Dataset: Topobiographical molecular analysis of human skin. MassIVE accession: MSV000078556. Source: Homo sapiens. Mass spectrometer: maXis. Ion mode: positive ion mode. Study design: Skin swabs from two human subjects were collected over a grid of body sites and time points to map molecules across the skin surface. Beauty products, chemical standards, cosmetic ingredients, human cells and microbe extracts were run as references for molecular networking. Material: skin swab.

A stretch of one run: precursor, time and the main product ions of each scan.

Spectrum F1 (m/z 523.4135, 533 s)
MAJOR [30-100%]	243.0978 383.2545 521.2119 523.4109
MODERATE [10-30%]	145.1199 244.1008 384.2582 479.3149
MINOR [0-10%]	480.3170 520.3955

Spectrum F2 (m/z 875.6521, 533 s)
MAJOR [30-100%]	421.3274
MODERATE [10-30%]	422.3306 477.3080
MINOR [0-10%]	175.0132 419.3149 423.3345 455.3281 456.3249 478.3138 875.6502

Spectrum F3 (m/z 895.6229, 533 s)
MAJOR [30-100%]	441.2973 442.3003 477.3085
MODERATE [10-30%]	175.0148 299.1756 439.3279 478.3137
MINOR [0-10%]	337.1495 455.3340 895.6158

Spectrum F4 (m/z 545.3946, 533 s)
MAJOR [30-100%]	545.3929
MODERATE [10-30%]	185.1152 265.0814
MINOR [0-10%]	141.1133 146.9830 175.0163 186.1146 210.1394 477.3129 526.3654

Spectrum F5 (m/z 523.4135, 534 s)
MAJOR [30-100%]	243.0979 383.2544 523.4107
MODERATE [10-30%]	145.1214 384.2583 479.3148 521.2156
MINOR [0-10%]	98.9844 187.0369 385.2617

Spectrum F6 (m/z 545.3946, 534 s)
MAJOR [30-100%]	545.3914
MINOR [0-10%]	185.1156 186.1208 249.9543 265.0805 266.0875 298.7415 405.2326 477.3117 518.3365

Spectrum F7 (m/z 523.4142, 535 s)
MAJOR [30-100%]	243.0982 383.2545 523.4101
MODERATE [10-30%]	145.1218 384.2576
MINOR [0-10%]	98.9832 187.0357 244.1003 479.3148 521.2129

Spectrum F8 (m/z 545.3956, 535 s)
MAJOR [30-100%]	545.3911
MODERATE [10-30%]	185.1136
MINOR [0-10%]	146.9798 177.0865 265.0809 266.0795 405.2329 477.3065 478.3110 525.4034

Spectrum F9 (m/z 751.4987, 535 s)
MAJOR [30-100%]	751.4942
MINOR [0-10%]	273.1703 273.1962 295.1522 311.2907 312.2914 337.0979 441.2082 713.5089 748.5392

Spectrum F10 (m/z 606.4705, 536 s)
MAJOR [30-100%]	606.4675
MODERATE [10-30%]	115.1097 173.1510 545.3745 597.9562 598.4550
MINOR [0-10%]	225.0736 298.7401 598.9596 600.4312

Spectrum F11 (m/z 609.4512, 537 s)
MAJOR [30-100%]	598.9496 600.4307 606.4034 606.4657 606.9702 607.4150 607.4681 609.4456
MODERATE [10-30%]	597.9540 598.4580

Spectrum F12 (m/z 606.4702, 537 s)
MAJOR [30-100%]	225.0739 433.2548 545.3788 597.9529 606.4677
MODERATE [10-30%]	173.1548 207.0618 493.2735 546.3814 598.4479

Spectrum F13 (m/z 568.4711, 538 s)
MAJOR [30-100%]	523.4117 524.4150
MODERATE [10-30%]	145.1217 243.0988 295.1883 383.2546 525.4143
MINOR [0-10%]	177.0865 183.1008 279.1918

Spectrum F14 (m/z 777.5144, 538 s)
MAJOR [30-100%]	777.5106
MINOR [0-10%]	173.1503 233.1750 269.7166 273.1719 337.3117 338.3120 339.3117 365.1349 538.4238

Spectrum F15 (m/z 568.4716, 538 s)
MAJOR [30-100%]	523.4116 524.4161
MODERATE [10-30%]	145.1194 383.2560
MINOR [0-10%]	98.9828 183.0986 243.0986 279.1926 384.2538 525.4147

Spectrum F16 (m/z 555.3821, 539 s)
MAJOR [30-100%]	177.0905
MODERATE [10-30%]	105.0328 178.0932
MINOR [0-10%]	100.0883 106.0353 123.0440 175.0132 179.0979 509.4017 537.4019

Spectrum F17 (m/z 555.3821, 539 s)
MAJOR [30-100%]	105.0328 177.0900
MODERATE [10-30%]	178.0941
MINOR [0-10%]	100.0843 123.0444 555.3860

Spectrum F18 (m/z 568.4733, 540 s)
MAJOR [30-100%]	523.4095 524.4154
MODERATE [10-30%]	145.1233 243.0961 383.2562
MINOR [0-10%]	98.9830 169.0238 411.3540 430.2180 525.4160

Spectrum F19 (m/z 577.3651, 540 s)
MAJOR [30-100%]	577.3625
MODERATE [10-30%]	105.0333 177.0875
MINOR [0-10%]	139.1482 184.0914 243.1832 277.2108 282.1295 437.2044 575.4290

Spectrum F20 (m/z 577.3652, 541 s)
MAJOR [30-100%]	577.3628
MODERATE [10-30%]	105.0330 177.0899
MINOR [0-10%]	106.0336 123.0427 280.1125 282.1392 295.2217 423.3345 437.2014

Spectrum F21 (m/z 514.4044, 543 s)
MAJOR [30-100%]	175.0140
MODERATE [10-30%]	177.0903 181.0483 199.0578 255.1216 315.1729 329.1874 377.1938 469.3421 470.3432

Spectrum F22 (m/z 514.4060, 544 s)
MAJOR [30-100%]	175.0141 181.0486 199.0593 255.1205
MODERATE [10-30%]	109.0638 176.0185 177.0883 256.1234 315.1709 469.3436

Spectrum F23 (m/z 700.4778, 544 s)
MAJOR [30-100%]	700.4736
MODERATE [10-30%]	309.2765 377.1928
MINOR [0-10%]	177.0902 219.0979 248.1250 256.1322 320.1523 395.2237 417.2046

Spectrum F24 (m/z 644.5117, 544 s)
MAJOR [30-100%]	253.0706 271.0802 644.5079
MODERATE [10-30%]	163.0761 207.0635 235.0619 254.0741 383.2034 384.2024 495.3306

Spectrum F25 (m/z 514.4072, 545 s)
MAJOR [30-100%]	175.0147 177.0903 181.0488 199.0588 255.1210
MODERATE [10-30%]	256.1261 311.1859 315.1699 367.2483 469.3428

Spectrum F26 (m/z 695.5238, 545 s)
MAJOR [30-100%]	228.1359 246.1483 320.1472 321.1529 394.2195 506.3437 507.3470
MODERATE [10-30%]	201.1274 256.1318 376.2104

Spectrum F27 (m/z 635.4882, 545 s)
MAJOR [30-100%]	115.1101 117.0914 141.1140 173.1522 626.9738 627.4664 627.9687 629.4512 629.9441 633.4294

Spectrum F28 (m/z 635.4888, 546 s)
MAJOR [30-100%]	115.1098 141.1113 173.1527 269.7135 626.9768 627.4712 627.9803 629.4514 629.9564 633.4274

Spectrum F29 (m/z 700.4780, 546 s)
MAJOR [30-100%]	700.4752
MODERATE [10-30%]	228.1348 309.2773
MINOR [0-10%]	119.0845 246.1481 274.1404 416.2039 507.3559 564.4302 697.5554

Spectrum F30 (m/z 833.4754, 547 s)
MAJOR [30-100%]	365.1351
MODERATE [10-30%]	366.1380
MINOR [0-10%]	243.0920 367.1371 831.5511

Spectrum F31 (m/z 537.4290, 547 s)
MAJOR [30-100%]	145.1216 243.0988 383.2538 397.2682 537.4265
MODERATE [10-30%]	98.9830 244.1018 384.2574
MINOR [0-10%]	187.0357 493.3292

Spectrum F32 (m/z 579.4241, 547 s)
MAJOR [30-100%]	577.3605 579.4217
MODERATE [10-30%]	340.3369 537.4206
MINOR [0-10%]	105.0301 199.1676 209.1606 244.1016 339.3177 383.2511

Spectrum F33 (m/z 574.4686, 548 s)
MAJOR [30-100%]	339.3257 340.3273
MODERATE [10-30%]	201.1096 273.1680 539.4348 557.4454
MINOR [0-10%]	111.0404 341.2679 341.3259 558.4452

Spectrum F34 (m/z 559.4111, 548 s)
MAJOR [30-100%]	339.3231 559.4094
MODERATE [10-30%]	178.0899 265.0818
MINOR [0-10%]	105.0314 185.1104 201.1065 273.1686 340.3318 540.4280

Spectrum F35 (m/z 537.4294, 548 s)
MAJOR [30-100%]	243.0975 383.2544 397.2690 537.4273
MODERATE [10-30%]	145.1220 239.1622 384.2573 398.2691
MINOR [0-10%]	98.9828 244.1000

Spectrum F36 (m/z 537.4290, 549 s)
MAJOR [30-100%]	145.1202 177.0911 243.0981 383.2543 397.2679 537.4250
MODERATE [10-30%]	105.0308 239.1640 244.1031 398.2734

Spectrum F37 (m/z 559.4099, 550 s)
MAJOR [30-100%]	559.4089
MODERATE [10-30%]	185.1138
MINOR [0-10%]	119.0824 177.0905 186.1166 209.1131 227.1230 265.0802 521.4186 540.4306

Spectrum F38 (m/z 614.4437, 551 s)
MAJOR [30-100%]	255.1947 327.2514 328.2522 341.2667 342.2677 473.3069 599.4476 614.4412
MODERATE [10-30%]	201.1102 329.1566

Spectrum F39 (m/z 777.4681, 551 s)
MAJOR [30-100%]	417.1880 777.4650
MODERATE [10-30%]	175.0128 177.0892 366.1405 399.1759 418.1943 497.1563 756.4824 775.5364

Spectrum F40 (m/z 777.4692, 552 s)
MAJOR [30-100%]	777.4680
MODERATE [10-30%]	175.0130 177.0901 377.1932 399.1799 417.1872
MINOR [0-10%]	105.0323 378.2025 418.1860 637.3099

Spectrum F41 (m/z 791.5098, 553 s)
MAJOR [30-100%]	365.1357 366.1390 449.3579 450.3611
MINOR [0-10%]	298.2056 337.1035 367.1438 787.5345 788.5532 789.5490

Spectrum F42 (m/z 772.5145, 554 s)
MAJOR [30-100%]	177.0903 377.1948 755.4844 756.4846
MODERATE [10-30%]	105.0323 378.1958 417.1869 615.3296 757.4883
MINOR [0-10%]	497.1516

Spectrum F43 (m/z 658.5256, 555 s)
MAJOR [30-100%]	658.5229
MODERATE [10-30%]	267.0846 309.2812 310.2861 341.2726 365.1356 395.3672 411.3582 613.4615 656.0044

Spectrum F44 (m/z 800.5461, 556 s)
MAJOR [30-100%]	105.0335 111.0411 177.0893 327.2496 365.1327 377.1953 755.4823 756.4846
MODERATE [10-30%]	215.1270 541.3740

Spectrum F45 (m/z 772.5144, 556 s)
MAJOR [30-100%]	177.0898 377.1949 378.1967 755.4851
MODERATE [10-30%]	105.0316 417.1860 756.4874
MINOR [0-10%]	111.0431 178.0920 399.1752

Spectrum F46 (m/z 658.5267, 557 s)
MAJOR [30-100%]	411.3628 658.5266
MODERATE [10-30%]	233.1718 309.2781 341.2665 365.1291 412.3651 613.4722 656.4866
MINOR [0-10%]	159.1263

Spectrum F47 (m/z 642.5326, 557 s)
MAJOR [30-100%]	313.2715 351.2507 607.4941
MODERATE [10-30%]	277.2150 295.2242 314.2734 369.2594 497.3860 608.4915 642.5319

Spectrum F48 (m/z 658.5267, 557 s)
MAJOR [30-100%]	658.5222
MODERATE [10-30%]	341.2653 411.3612
MINOR [0-10%]	107.0844 117.0896 307.2545 309.2748 412.3608 614.4649 655.4182

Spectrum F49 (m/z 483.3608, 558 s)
MAJOR [30-100%]	175.0144
MODERATE [10-30%]	176.0177 315.1729
MINOR [0-10%]	129.0070 141.1134 184.2182 283.1760 329.1870 435.3590 449.3962

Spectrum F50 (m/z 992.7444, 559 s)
MAJOR [30-100%]	992.7410
MODERATE [10-30%]	277.2151 295.2244 335.2191 685.4647
MINOR [0-10%]	121.0985 165.1246 278.2137 535.3595 989.6451

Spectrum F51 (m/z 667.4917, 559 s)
MAJOR [30-100%]	664.5092 665.0125 665.5106 667.4894
MODERATE [10-30%]	173.1525 656.4979
MINOR [0-10%]	115.1107 117.0904 655.9962 656.9968

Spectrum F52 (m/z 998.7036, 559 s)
MAJOR [30-100%]	335.2164 685.4596 998.6950
MODERATE [10-30%]	375.2463 686.4655 687.4705 688.4637 993.7372 994.7407
MINOR [0-10%]	995.7450

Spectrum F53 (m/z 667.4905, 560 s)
MAJOR [30-100%]	664.5081 665.0095 665.5137 667.4885
MODERATE [10-30%]	115.1108 173.1524 655.9990 656.4952
MINOR [0-10%]	227.1983 228.2034

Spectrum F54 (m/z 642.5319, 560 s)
MAJOR [30-100%]	295.2286 313.2715 314.2760 351.2512 589.4886 590.4849 607.4897
MODERATE [10-30%]	241.1430 277.2144 369.2681

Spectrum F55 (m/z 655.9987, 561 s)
MAJOR [30-100%]	173.1515 231.1955 401.2299 411.3600 412.3643 652.4241 655.9959
MODERATE [10-30%]	272.1938 298.7392 309.2773

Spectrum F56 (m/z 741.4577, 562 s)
MAJOR [30-100%]	741.4516
MINOR [0-10%]	95.0883 137.0967 204.1591 214.1529 311.2297 529.1743 671.7733 737.5075 739.5955

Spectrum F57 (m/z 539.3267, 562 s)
MAJOR [30-100%]	539.3248
MODERATE [10-30%]	211.1278 239.1560 537.1882
MINOR [0-10%]	113.0906 149.0996 173.1507 240.1664 379.1973 397.2778

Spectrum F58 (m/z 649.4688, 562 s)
MAJOR [30-100%]	337.1036 649.4635
MODERATE [10-30%]	173.1507 411.3580 593.5070 647.4824
MINOR [0-10%]	313.2709 338.1074 355.2805 612.5212

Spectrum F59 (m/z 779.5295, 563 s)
MAJOR [30-100%]	779.5282
MODERATE [10-30%]	777.4669
MINOR [0-10%]	129.0544 202.1133 305.1416 339.3240 340.3303 401.2137 417.1881 776.4865

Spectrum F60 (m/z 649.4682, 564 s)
MAJOR [30-100%]	337.1025 649.4647
MODERATE [10-30%]	338.1080
MINOR [0-10%]	117.0883 173.1532 297.0934 309.2804 646.5269 647.4331 647.4819
